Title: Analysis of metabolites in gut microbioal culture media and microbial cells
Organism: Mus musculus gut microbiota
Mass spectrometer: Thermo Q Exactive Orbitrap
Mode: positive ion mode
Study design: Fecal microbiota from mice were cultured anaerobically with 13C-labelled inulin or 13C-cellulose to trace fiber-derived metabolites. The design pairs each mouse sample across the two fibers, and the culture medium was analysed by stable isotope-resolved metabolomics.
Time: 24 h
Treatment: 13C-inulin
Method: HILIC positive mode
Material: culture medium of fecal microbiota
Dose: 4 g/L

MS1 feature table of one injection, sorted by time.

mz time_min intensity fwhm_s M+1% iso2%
210.0701 4.83 2.4e6 10 - -
114.0551 4.83 2.2e6 9 - -
204.1228 4.83 2.1e6 11 - -
203.0481 4.83 2.1e6 11 - -
194.1480 4.83 2.0e6 7 - -
331.0373 4.83 2.0e6 9 - -
245.0951 4.83 1.9e6 7 - -
196.1547 4.83 1.9e6 9 - -
260.0694 4.83 1.9e6 9 - -
291.1275 4.83 1.6e6 10 - -
305.1700 4.83 1.5e6 7 - -
253.1223 4.83 1.5e6 9 - -
244.0746 4.83 1.4e6 7 - -
132.0964 4.83 1.4e6 9 - -
240.0717 4.83 1.4e6 11 - -
90.0739 4.83 1.3e6 7 - -
255.1444 4.83 1.3e6 14 - -
357.0596 4.83 1.3e6 9 - -
203.1023 4.83 1.2e6 9 - -
150.0581 4.83 1.2e6 14 - -
376.1857 4.83 1.2e6 17 - -
353.1334 4.83 1.2e6 13 - -
132.0113 4.83 1.2e6 29 - -
702.3647 4.83 1.1e6 9 - -
195.1514 4.83 1.1e6 7 - -
146.0446 4.83 1.1e6 6 - -
168.0652 4.83 1.1e6 13 - -
185.1072 4.83 1.1e6 20 - -
217.0715 4.83 1.1e6 6 - -
125.0709 4.83 1.1e6 11 - -
223.0646 4.83 1.0e6 10 - -
243.1333 4.83 1.0e6 10 - -
149.0822 4.83 1.0e6 7 - -
234.1329 4.83 9.9e5 9 - -
192.1413 4.83 9.9e5 7 - -
341.1813 4.83 9.8e5 13 - -
270.1077 4.83 9.6e5 11 - -
133.0146 4.83 9.6e5 11 - -
160.1240 4.83 9.5e5 7 - -
183.0763 4.83 9.3e5 11 - -
